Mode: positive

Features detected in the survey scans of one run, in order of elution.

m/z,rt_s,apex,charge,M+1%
463.880,41,3.9e3,-,-
513.466,45,4.7e4,-,-
527.440,49,4.6e4,-,-
656.619,79,4.5e4,-,-
966.575,133,5.0e4,-,-
985.339,133,4.9e4,-,-
988.208,133,4.8e4,-,-
964.469,133,4.8e4,-,-
953.322,134,4.3e4,-,-
967.631,137,5.0e4,-,-
973.471,138,4.2e4,-,-
974.418,139,4.4e4,-,-
980.536,140,4.9e4,-,-
971.351,140,4.9e4,-,-
996.462,140,4.7e4,-,-
959.456,140,4.1e4,-,-
954.421,140,4.9e4,-,-
1017.572,143,2.1e4,-,-
1041.758,144,2.7e4,-,-
1028.556,144,1.9e4,-,-
1026.893,144,1.7e4,-,-
1012.930,144,1.1e4,-,-
1010.035,145,2.3e4,-,-
1001.451,145,1.8e4,-,-
1049.015,145,1.6e4,-,-
1022.987,145,1.1e4,-,-
1000.817,145,3.4e4,-,-
1042.973,145,1.9e4,-,-
1025.219,145,1.8e4,-,-
1009.852,145,1.7e4,-,-
1023.594,145,1.7e4,-,-
1030.478,145,1.2e4,-,-
1013.383,145,1.2e4,-,-
1009.040,145,1.1e4,-,-
1030.889,146,2.5e4,-,-
1024.815,146,2.4e4,-,-
1010.915,146,1.9e4,-,-
1008.145,146,1.8e4,-,-
1006.149,146,1.1e4,-,-
1048.370,147,2.0e4,-,-
1025.658,147,1.7e4,-,-
1025.408,147,1.5e4,-,-
1006.613,147,1.3e4,-,-
1003.052,147,1.2e4,1,97
1030.972,147,2.3e4,-,-
1034.683,147,2.3e4,-,-
1005.668,147,2.3e4,-,-
1038.881,147,1.8e4,1,70
1027.652,147,1.4e4,-,-
1040.960,147,1.3e4,-,-
1000.928,147,1.3e4,-,-
1007.440,148,3.0e4,-,-
1002.707,148,2.9e4,-,-
1017.232,148,2.8e4,-,-
1020.984,148,2.0e4,-,-
1004.535,148,1.8e4,-,-
1048.007,148,1.7e4,-,-
1013.509,148,1.6e4,-,-
1001.315,148,1.5e4,-,-
1000.854,149,2.9e4,-,-
1033.813,149,2.2e4,-,-
1011.661,149,2.0e4,-,-
1029.663,149,1.7e4,-,-
1016.005,149,8.0e3,-,-
1016.956,150,3.2e4,-,-
1019.761,150,2.9e4,-,-
1008.901,150,2.8e4,-,-
1012.813,150,2.5e4,-,-
1048.229,150,1.7e4,-,-
1017.630,150,1.7e4,-,-
1007.969,150,1.5e4,-,-
1015.934,150,1.2e4,-,-
1011.551,150,3.8e4,-,-
1015.696,150,3.5e4,-,-
1009.914,150,3.3e4,-,-
1039.548,150,2.5e4,-,-
1049.510,150,2.5e4,-,-
1010.539,150,2.5e4,-,-
1044.989,150,2.4e4,-,-
1000.593,150,1.8e4,-,-
1029.960,150,1.2e4,-,-
1027.466,150,1.1e4,-,-
1025.332,150,1.1e4,-,-
1024.579,151,2.6e4,-,-
1058.567,153,1.3e4,-,-
1061.434,153,1.1e4,-,-
1075.282,153,9.3e3,-,-
1080.326,153,9.3e3,-,-
1069.758,154,2.4e4,-,-
1077.755,154,2.1e4,-,-
1050.804,154,2.0e4,-,-
1068.490,154,1.5e4,2,89
1066.101,154,7.8e3,-,-
1050.018,154,6.6e3,-,-
1078.055,154,5.9e3,-,-
1071.905,155,1.9e4,-,-
1056.989,155,1.4e4,1,81
1092.722,155,1.3e4,-,-
1095.878,155,9.6e3,-,-
1091.247,155,8.4e3,-,-
1079.538,155,2.8e4,-,-
1067.549,155,2.1e4,-,-
1055.511,155,1.1e4,1,60
1068.934,155,8.4e3,-,-
1077.912,156,2.4e4,-,-
1094.767,156,2.3e4,-,-
1075.816,156,2.1e4,-,-
1050.505,156,1.9e4,-,-
1061.251,156,1.3e4,-,-
1062.544,156,1.3e4,-,-
1088.891,156,1.1e4,-,-
1088.312,156,9.8e3,-,-
1069.994,156,7.1e3,-,-
1064.317,156,6.3e3,-,-
1086.817,157,4.4e4,-,-
1053.911,157,3.2e4,1,62
1051.810,157,2.1e4,-,-
1096.633,157,1.8e4,-,-
1090.497,157,1.5e4,-,-
1076.519,157,1.5e4,1,85
1077.048,157,1.1e4,-,-
1076.898,157,8.7e3,-,-
1057.118,157,8.0e3,-,-
1090.911,157,6.4e3,-,-
1068.863,158,2.9e4,-,-
1071.005,158,2.0e4,1,69
1074.277,158,1.9e4,-,-
1092.513,158,1.5e4,-,-
1088.611,158,1.5e4,1,74
1086.610,158,1.5e4,-,-
1051.017,158,7.3e3,-,-
1052.903,158,2.2e4,-,-
1086.308,158,1.3e4,1,85
1050.598,158,1.3e4,-,-
1082.262,158,1.2e4,-,-
1095.356,158,1.2e4,-,-
1098.025,158,1.0e4,3,105
1062.878,158,6.9e3,-,-
1054.976,159,1.8e4,1,49
1057.558,159,1.8e4,-,-
1066.919,159,1.7e4,-,-
1093.337,159,1.5e4,-,-
1057.957,159,1.4e4,-,-
1074.957,159,1.3e4,-,-
1075.902,159,1.3e4,-,-
1064.252,159,1.2e4,-,-
1054.242,159,9.7e3,-,-
1070.882,159,9.4e3,-,-
1053.512,159,8.8e3,-,-
1097.618,160,2.8e4,-,-
1093.750,160,2.6e4,1,84
1098.964,160,2.6e4,-,-
1090.694,160,2.1e4,-,-
1070.345,160,1.5e4,-,-
1069.593,160,1.5e4,-,-
1057.802,160,1.4e4,-,-
1074.600,160,1.3e4,-,-
1084.765,160,2.8e4,-,-
1059.973,160,2.7e4,-,-
1060.295,160,1.8e4,1,32
1065.853,160,1.6e4,-,-
1058.830,160,1.5e4,-,-
1059.568,160,1.5e4,-,-
1063.544,160,1.4e4,-,-
1076.968,160,1.3e4,-,-
1073.947,160,1.2e4,-,-
1093.043,160,1.1e4,-,-
1095.869,160,9.8e3,-,-
1066.020,160,8.8e3,-,-
1060.381,160,7.9e3,-,-
1091.352,160,6.3e3,-,-
1084.552,161,2.8e4,-,-
1072.477,161,2.2e4,-,-
1091.762,161,1.8e4,-,-
1074.025,161,1.3e4,-,-
1070.375,161,1.2e4,-,-
1092.256,161,7.7e3,-,-
1145.372,163,4.8e4,-,-
1115.855,163,4.5e4,-,-
1102.927,163,2.9e4,-,-
1104.945,163,2.9e4,-,-
1120.953,163,2.3e4,-,-
1137.299,163,2.3e4,-,-
1129.648,163,8.9e3,-,-
1147.293,164,4.3e4,1,70
1103.925,164,3.9e4,-,-
1117.737,164,3.8e4,-,-
1100.975,164,3.7e4,1,73
1108.823,164,3.6e4,-,-
1101.825,164,3.6e4,-,-
1127.300,164,3.2e4,-,-
1104.527,164,3.2e4,-,-
1125.378,164,3.1e4,-,-
1120.366,164,2.7e4,-,-
1141.976,164,2.6e4,-,-
1111.535,164,2.3e4,-,-
1117.953,164,2.1e4,-,-
1120.742,164,1.6e4,-,-
1104.287,164,1.5e4,-,-
1106.603,164,7.7e3,-,-
1138.015,165,4.1e4,-,-
1147.938,165,4.1e4,1,37
1138.307,165,3.5e4,-,-
1106.861,165,3.5e4,1,60
1107.593,165,2.0e4,-,-
1124.867,165,1.4e4,-,-
1105.009,165,1.1e4,-,-
1100.040,165,9.3e3,2,115
1115.366,165,4.8e4,-,-
1149.371,165,4.0e4,-,-
1132.812,165,3.5e4,-,-
1111.565,165,3.3e4,-,-
1145.995,165,3.1e4,-,-
1128.859,165,2.9e4,-,-
1127.369,165,2.9e4,-,-
1125.821,165,2.6e4,-,-
1125.300,165,2.5e4,-,-
1128.790,165,2.2e4,-,-
1114.523,165,1.7e4,1,65
1131.589,165,1.7e4,-,-
1135.538,165,1.6e4,-,-
1117.362,165,1.4e4,2,138
1143.664,165,1.1e4,3,303
1120.059,165,1.0e4,-,-
1143.872,166,3.7e4,-,-
1140.971,166,3.4e4,-,-
1107.794,166,3.3e4,-,-
1148.794,166,3.2e4,-,-
1131.795,166,2.8e4,-,-
1128.872,166,2.7e4,-,-
1110.667,166,2.6e4,-,-
1135.790,166,2.4e4,-,-
1102.336,166,2.3e4,-,-
1104.352,166,2.1e4,1,96
1114.761,166,2.1e4,1,66
1138.778,166,1.7e4,-,-
1112.348,166,1.7e4,-,-
1113.286,166,1.5e4,-,-
1106.277,166,1.4e4,-,-
1121.730,166,1.3e4,-,-
1114.356,167,4.1e4,-,-
1123.966,167,3.4e4,-,-
1128.648,167,3.3e4,-,-
1126.796,167,3.3e4,-,-
1131.527,167,3.0e4,-,-
1142.776,167,2.5e4,-,-
1113.351,167,2.4e4,-,-
1142.663,167,2.2e4,3,236
1123.737,167,2.0e4,-,-
1103.064,167,1.9e4,-,-
1145.077,167,1.9e4,-,-
1129.566,167,1.7e4,-,-
1119.957,167,1.7e4,-,-
1109.359,167,1.6e4,-,-
1125.052,167,1.5e4,-,-
1118.289,167,1.2e4,-,-
1132.096,167,8.9e3,-,-
1107.356,167,4.9e4,-,-
1134.365,167,4.5e4,2,132
1140.033,167,4.4e4,-,-
1118.739,167,3.7e4,-,-
1120.823,167,2.2e4,-,-
1101.916,167,2.2e4,-,-
1121.350,167,2.1e4,-,-
1145.276,167,2.0e4,2,186
1132.717,167,1.5e4,-,-
1141.665,167,1.2e4,-,-
1149.774,167,8.9e3,-,-
1124.749,168,3.4e4,-,-
1130.959,168,3.3e4,-,-
1139.786,168,2.9e4,-,-
1134.288,168,2.6e4,2,91
1116.363,168,2.2e4,-,-
1144.667,168,1.6e4,1,60
1149.552,168,1.1e4,-,-
1102.846,168,1.0e4,-,-
1104.000,168,9.8e3,-,-
1144.874,169,4.7e4,-,-
1146.782,169,3.6e4,-,-
1103.789,169,3.4e4,1,76
1130.668,169,2.9e4,-,-
1107.805,169,2.9e4,-,-
1138.956,169,2.6e4,-,-
1145.290,169,2.6e4,-,-
1118.355,169,2.6e4,-,-
1121.758,169,2.4e4,-,-
1128.538,169,1.6e4,-,-
1136.796,169,1.6e4,-,-
1142.443,169,1.3e4,-,-
1111.924,169,1.2e4,-,-
1138.659,169,9.8e3,-,-
1110.917,169,9.2e3,-,-
1132.536,170,4.3e4,-,-
1123.366,170,4.3e4,-,-
1127.800,170,3.0e4,-,-
1105.866,170,2.9e4,-,-
1137.871,170,2.8e4,2,86
1111.292,170,2.7e4,2,161
1116.310,170,1.7e4,-,-
1139.674,170,1.6e4,-,-
1136.544,170,1.6e4,-,-
1100.911,170,1.6e4,-,-
1127.068,170,1.3e4,-,-
1142.866,170,4.6e4,2,141
1148.873,170,4.1e4,1,90
1141.829,170,4.1e4,-,-
1116.737,170,4.0e4,-,-
1140.571,170,3.6e4,-,-
1119.749,170,3.2e4,-,-
1144.996,170,2.7e4,-,-
1102.775,170,2.7e4,-,-
1125.646,170,2.6e4,-,-
1129.942,170,2.3e4,-,-
1122.783,170,2.1e4,-,-
1106.670,170,2.1e4,-,-
1131.024,170,2.0e4,-,-
1133.712,170,1.4e4,-,-
1102.054,170,1.2e4,-,-
1126.055,170,1.1e4,-,-
1115.283,170,1.0e4,-,-
1147.679,170,9.5e3,-,-
1146.304,171,3.9e4,-,-
1126.374,171,3.4e4,-,-
1105.530,171,3.2e4,-,-
1143.062,171,3.1e4,-,-
1142.049,171,2.5e4,-,-
1115.942,171,2.4e4,-,-
1126.861,171,2.3e4,-,-
1115.707,171,2.2e4,-,-
1106.797,171,1.9e4,-,-
1131.100,171,8.1e3,-,-
1169.599,174,1.1e4,-,-
1192.927,175,2.2e4,-,-
1170.680,175,1.6e4,-,-
1183.535,175,1.5e4,-,-
1191.557,175,1.5e4,-,-
1189.577,175,1.2e4,-,-
1197.437,176,1.7e4,-,-
1185.711,177,2.2e4,-,-
1186.874,178,3.9e4,-,-
1186.447,178,1.4e4,-,-
1182.424,179,1.3e4,-,-
1195.567,179,9.0e3,-,-
1188.954,180,1.9e4,-,-
